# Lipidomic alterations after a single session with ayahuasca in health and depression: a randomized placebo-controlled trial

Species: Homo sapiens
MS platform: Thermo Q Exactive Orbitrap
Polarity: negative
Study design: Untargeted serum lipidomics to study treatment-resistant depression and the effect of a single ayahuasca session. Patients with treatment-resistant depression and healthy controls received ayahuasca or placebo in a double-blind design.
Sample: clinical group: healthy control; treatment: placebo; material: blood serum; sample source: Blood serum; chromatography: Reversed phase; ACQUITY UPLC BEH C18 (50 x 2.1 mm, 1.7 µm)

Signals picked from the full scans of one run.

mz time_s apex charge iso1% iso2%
466.041 506 1.7e5 - - -
274.962 506 1.4e5 - - -
648.514 506 1.4e5 - - -
287.045 506 1.4e5 - - -
283.155 506 1.3e5 - - -
440.250 506 1.3e5 - - -
542.300 507 2.8e5 - - -
507.245 507 2.5e5 - - -
473.281 507 1.8e5 - - -
375.203 507 1.7e5 - - -
366.269 507 1.7e5 - - -
178.095 507 1.1e5 - - -
269.140 507 9.4e4 - - -
506.243 507 3.9e5 - - -
731.477 507 1.8e5 - - -
841.578 507 1.4e5 - - -
387.330 507 1.2e5 - - -
441.018 507 1.1e5 - - -
504.217 508 3.0e5 - - -
537.488 508 2.2e5 - - -
855.592 508 2.1e5 - - -
717.462 508 1.9e5 - - -
139.007 508 1.9e5 - - -
411.348 508 1.9e5 - - -
294.179 508 1.6e5 - - -
312.299 508 1.5e5 - - -
298.247 508 1.3e5 - - -
182.988 508 1.2e5 - - -
694.247 508 1.1e5 - - -
337.236 509 3.7e5 - - -
302.999 509 1.5e5 - - -
685.600 509 1.5e5 - - -
216.918 509 1.5e5 - - -
227.129 509 1.3e5 - - -
423.260 509 1.2e5 - - -
466.337 510 2.9e5 - - -
144.111 510 1.9e5 - - -
459.262 510 1.6e5 - - -
465.235 510 1.6e5 - - -
243.160 510 1.4e5 - - -
625.236 510 1.2e5 - - -
159.103 510 1.2e5 - - -
163.040 510 9.8e4 - - -
548.298 510 2.1e5 - - -
663.529 510 1.8e5 - - -
291.008 510 1.6e5 - - -
217.108 510 1.6e5 - - -
301.011 510 1.5e5 - - -
437.025 510 1.5e5 - - -
271.228 510 1.3e5 - - -
255.949 510 1.2e5 - - -
256.946 510 1.1e5 - - -
660.553 511 2.1e5 - - -
245.997 511 2.0e5 - - -
621.298 511 1.7e5 - - -
418.326 511 1.3e5 - - -
389.182 511 1.2e5 - - -
408.268 511 1.1e5 - - -
215.129 511 1.1e5 - - -
345.228 511 1.1e5 - - -
687.572 512 3.0e5 - - -
478.326 512 2.0e5 - - -
113.061 512 1.8e5 - - -
588.307 512 1.7e5 - - -
418.914 512 1.5e5 - - -
209.004 512 1.1e5 - - -
465.568 512 3.9e5 - - -
141.011 512 3.1e5 - - -
387.203 512 1.5e5 - - -
545.228 512 1.4e5 - - -
157.050 512 1.4e5 - - -
407.294 512 1.2e5 - - -
153.092 512 1.1e5 - - -
515.281 513 2.5e5 - - -
460.331 513 2.4e5 - - -
621.208 513 2.1e5 - - -
336.910 513 1.9e5 - - -
329.160 513 1.5e5 - - -
201.077 513 1.4e5 - - -
413.221 513 1.3e5 - - -
202.997 513 1.2e5 - - -
229.045 513 1.2e5 - - -
141.025 513 1.1e5 - - -
551.343 513 1.1e5 - - -
394.981 513 1.0e5 - - -
339.327 514 2.2e5 - - -
203.991 514 1.8e5 - - -
259.119 514 1.6e5 - - -
442.980 514 1.6e5 - - -
173.118 514 1.5e5 - - -
425.364 515 1.7e5 - - -
358.946 515 1.5e5 - - -
229.108 515 1.3e5 - - -
390.296 515 1.3e5 - - -
363.043 515 1.0e5 - - -
217.014 515 3.6e5 - - -
407.265 515 2.7e5 - - -
676.292 515 2.2e5 - - -
148.970 515 2.0e5 - - -
517.301 515 1.6e5 - - -
401.219 515 1.6e5 - - -
141.092 515 1.4e5 - - -
216.988 515 1.4e5 - - -
301.165 515 1.3e5 - - -
178.095 515 1.3e5 - - -
287.114 515 1.2e5 - - -
137.027 516 4.5e5 - - -
532.287 516 1.9e5 - - -
202.030 516 1.9e5 - - -
224.993 516 1.8e5 - - -
203.029 516 1.7e5 - - -
155.108 516 1.3e5 - - -
200.174 516 1.3e5 - - -
549.294 516 1.1e5 - - -
367.261 516 1.0e5 - - -
495.344 517 3.0e5 - - -
299.150 517 1.8e5 - - -
375.166 517 1.4e5 - - -
203.983 517 1.3e5 - - -
465.033 518 3.7e5 3 47 -
660.553 518 1.6e5 - - -
597.219 518 1.6e5 - - -
403.233 518 1.4e5 - - -
303.145 518 9.7e4 - - -
484.313 518 2.1e5 - - -
270.252 518 2.0e5 - - -
354.014 518 1.7e5 - - -
196.994 518 1.3e5 - - -
558.301 518 9.0e4 - - -
297.280 519 3.1e5 - - -
257.103 519 2.1e5 - - -
300.081 519 2.0e5 - - -
234.158 519 1.9e5 - - -
122.033 519 1.6e5 - - -
327.254 519 1.3e5 - - -
182.989 519 1.3e5 - - -
364.888 519 1.0e5 - - -
396.931 520 3.0e5 - - -
593.515 520 2.0e5 - - -
174.992 520 1.8e5 - - -
371.170 520 1.6e5 - - -
100.934 520 1.4e5 - - -
241.181 520 1.4e5 - - -
216.916 520 1.3e5 - - -
158.989 520 1.1e5 - - -
465.575 520 4.6e5 - - -
454.292 520 3.7e5 - - -
126.905 520 2.1e5 - - -
835.535 520 1.9e5 - - -
448.291 520 1.7e5 - - -
180.067 520 1.3e5 - - -
391.306 521 3.5e5 - - -
157.050 521 1.5e5 - - -
116.080 521 1.4e5 - - -
364.985 521 1.2e5 - - -
173.082 521 1.2e5 - - -
417.341 522 3.2e5 - - -
731.477 522 2.5e5 - - -
282.252 522 2.0e5 - - -
415.233 522 1.7e5 - - -
141.011 523 3.5e5 - - -
365.032 523 3.1e5 - - -
445.267 523 3.0e5 - - -
387.203 523 2.3e5 - - -
693.301 523 1.8e5 - - -
345.228 523 1.8e5 - - -
448.996 523 1.6e5 - - -
280.236 523 1.5e5 - - -
423.384 523 4.0e5 - - -
793.568 523 2.4e5 - - -
243.160 523 2.1e5 - - -
479.306 523 1.9e5 - - -
449.099 523 1.6e5 - - -
116.928 523 1.4e5 - - -
383.317 523 1.4e5 - - -
913.556 524 2.1e5 - - -
141.024 524 1.5e5 - - -
221.999 524 1.2e5 - - -
544.231 525 3.8e5 - - -
372.304 525 3.2e5 - - -
256.946 525 2.2e5 - - -
551.343 525 1.8e5 - - -
394.981 525 1.7e5 - - -
549.296 525 1.7e5 - - -
317.197 525 1.6e5 - - -
509.334 525 1.5e5 - - -
257.240 525 1.2e5 - - -
694.248 525 2.4e5 - - -
242.176 525 2.4e5 - - -
853.536 525 1.8e5 - - -
629.301 525 1.7e5 - - -
217.014 526 3.5e5 - - -
492.247 526 2.6e5 - - -
466.041 526 2.3e5 - - -
298.156 526 2.1e5 - - -
287.045 526 2.0e5 - - -
336.964 526 1.9e5 - - -
162.020 526 1.9e5 - - -
276.931 526 1.6e5 - - -
229.108 526 1.2e5 - - -
387.329 526 1.2e5 - - -
465.582 527 3.7e5 - - -
202.030 527 3.6e5 - - -
525.309 527 2.9e5 - - -
331.140 527 2.8e5 - - -
463.293 527 2.1e5 - - -
967.552 527 1.9e5 - - -
241.144 527 1.8e5 - - -
529.269 527 1.8e5 - - -
178.096 527 1.5e5 - - -
376.296 527 1.3e5 - - -
245.997 528 2.5e5 - - -
664.321 528 2.0e5 - - -
183.033 528 1.5e5 - - -
558.302 528 1.5e5 - - -
229.144 528 1.3e5 - - -
387.026 528 3.5e5 - - -
227.165 528 1.9e5 - - -
169.017 528 1.6e5 - - -
200.945 528 1.4e5 - - -
695.246 528 1.2e5 - - -
381.338 529 2.7e5 - - -
616.272 529 2.4e5 - - -
248.080 529 2.1e5 - - -
273.134 529 2.0e5 - - -
625.287 529 1.9e5 - - -
259.155 529 1.7e5 - - -
532.286 529 1.5e5 - - -
449.099 529 1.2e5 - - -
621.262 530 2.7e5 - - -
717.462 530 2.2e5 - - -
343.176 530 1.9e5 - - -
203.982 530 1.8e5 - - -
425.364 530 1.6e5 - - -
643.355 530 1.5e5 - - -
537.487 530 1.5e5 - - -
300.262 530 1.4e5 - - -
747.330 530 1.3e5 - - -
299.150 531 1.8e5 - - -
118.969 531 2.1e5 - - -
302.999 531 2.0e5 - - -
314.980 531 1.9e5 - - -
325.311 532 3.9e5 - - -
548.314 532 2.9e5 - - -
217.088 532 2.1e5 - - -
466.576 532 2.0e5 - - -
581.515 532 1.9e5 - - -
517.301 532 1.8e5 - - -
495.318 532 1.7e5 - - -
419.229 532 1.2e5 - - -
547.296 533 3.9e5 - - -
603.307 533 2.4e5 - - -
203.029 533 2.1e5 - - -
597.218 533 2.0e5 - - -
100.934 533 1.4e5 - - -
604.253 533 4.3e5 - - -
441.019 533 1.9e5 - - -
141.061 533 1.8e5 - - -
173.082 533 1.6e5 - - -
595.276 534 3.9e5 - - -
621.208 534 3.6e5 - - -
519.349 534 3.2e5 - - -
698.328 534 2.7e5 - - -
466.265 534 2.1e5 - - -
116.204 534 2.0e5 - - -
141.054 534 1.3e5 - - -
465.048 535 3.4e5 - - -
215.129 535 1.7e5 - - -
137.024 535 1.1e5 - - -
355.010 536 2.7e5 - - -
403.197 536 2.0e5 - - -
168.020 536 2.0e5 - - -
370.869 536 2.0e5 - - -
509.316 536 1.7e5 - - -
209.969 536 1.5e5 - - -
241.181 536 1.3e5 - - -
141.092 536 1.3e5 - - -
465.032 537 3.9e5 - - -
487.290 537 3.4e5 - - -
401.219 537 1.9e5 - - -
146.025 537 1.9e5 - - -
118.970 537 1.8e5 - - -
449.099 537 1.7e5 - - -
617.267 537 1.4e5 - - -
157.050 537 1.1e5 - - -
304.964 538 3.0e5 - - -
116.328 538 2.8e5 - - -
853.535 538 2.3e5 - - -
300.263 538 1.9e5 - - -
163.040 538 1.7e5 - - -
271.228 538 1.7e5 - - -
165.041 538 1.1e5 - - -
697.327 538 4.5e5 - - -
691.561 538 3.5e5 - - -
396.983 538 2.2e5 - - -
199.134 538 2.1e5 - - -
629.340 538 2.0e5 - - -
126.905 538 1.9e5 - - -
116.579 538 1.8e5 - - -
112.982 538 1.7e5 - - -
291.008 538 1.5e5 - - -
367.358 539 3.4e5 - - -
285.271 539 3.0e5 - - -
445.268 539 2.5e5 - - -
345.228 539 1.8e5 - - -
259.155 539 1.7e5 - - -
171.066 539 9.7e4 - - -
621.299 540 2.6e5 - - -
558.303 540 2.2e5 - - -
178.096 540 2.1e5 - - -
378.059 540 1.6e5 - - -
887.565 541 4.0e5 1 54 -
640.266 541 2.9e5 - - -
241.145 541 2.2e5 - - -
564.279 541 2.0e5 - - -
203.983 541 1.7e5 - - -
479.306 541 1.6e5 - - -
495.337 541 4.7e5 - - -
217.014 541 4.4e5 - - -
563.275 541 3.2e5 - - -
174.992 541 2.4e5 - - -
466.042 541 2.0e5 - - -
687.309 541 1.8e5 - - -
537.487 541 1.4e5 - - -
187.134 541 1.2e5 - - -
397.331 541 1.2e5 - - -
545.283 542 4.4e5 - - -
465.361 542 3.9e5 - - -
793.569 542 3.3e5 - - -
913.557 542 3.2e5 - - -
586.334 542 2.9e5 - - -
377.004 542 2.8e5 - - -
495.318 542 2.3e5 - - -
216.918 542 2.2e5 - - -
492.247 542 2.1e5 - - -
776.615 542 2.0e5 - - -
201.077 542 1.8e5 - - -
434.861 542 1.6e5 - - -
194.928 542 1.5e5 - - -
931.569 542 1.5e5 - - -
225.113 542 1.4e5 - - -
602.310 543 4.7e5 - - -
394.981 543 2.4e5 - - -
391.316 543 2.1e5 - - -
194.989 543 1.6e5 - - -
551.343 543 1.5e5 - - -
633.494 543 1.4e5 - - -
116.453 543 1.4e5 - - -
197.309 543 9.4e4 - - -
389.290 543 2.3e5 - - -
228.205 543 2.2e5 - - -
387.203 543 1.9e5 - - -
561.325 543 1.8e5 - - -
256.946 543 1.2e5 - - -
467.348 543 1.1e5 - - -
549.295 544 3.1e5 - - -
637.305 544 2.5e5 - - -
463.328 544 2.4e5 - - -
508.480 544 2.2e5 - - -
391.306 544 2.0e5 - - -
548.259 544 1.7e5 - - -
100.934 544 1.5e5 - - -
162.020 544 1.4e5 - - -
854.535 544 1.3e5 - - -
202.997 544 1.2e5 - - -
224.023 545 1.8e5 - - -
393.267 545 1.1e5 - - -
168.020 545 1.1e5 - - -
532.287 546 1.9e5 - - -
285.207 546 1.7e5 - - -
356.965 546 1.4e5 - - -
187.098 546 2.2e5 - - -
248.080 546 1.9e5 - - -
466.041 546 1.8e5 - - -
126.987 546 1.3e5 - - -
363.043 546 1.3e5 - - -
311.902 546 1.3e5 - - -
475.254 546 1.2e5 - - -
415.233 546 1.1e5 - - -
141.011 547 3.4e5 - - -
465.566 547 2.3e5 - - -
239.129 547 2.1e5 - - -
279.039 547 1.3e5 - - -
144.111 548 2.1e5 - - -
548.297 548 1.8e5 - - -
496.339 548 1.7e5 - - -
687.308 548 1.7e5 - - -
301.078 548 1.5e5 - - -
485.214 548 1.4e5 - - -
269.013 548 1.2e5 - - -
693.301 549 2.5e5 - - -
465.583 549 3.0e5 - - -
298.156 549 2.4e5 - - -
643.356 549 1.8e5 - - -
425.364 549 1.5e5 - - -
180.067 549 1.5e5 - - -
677.289 549 1.4e5 - - -
209.934 549 1.1e5 - - -
698.329 550 2.7e5 - - -
357.192 550 2.1e5 - - -
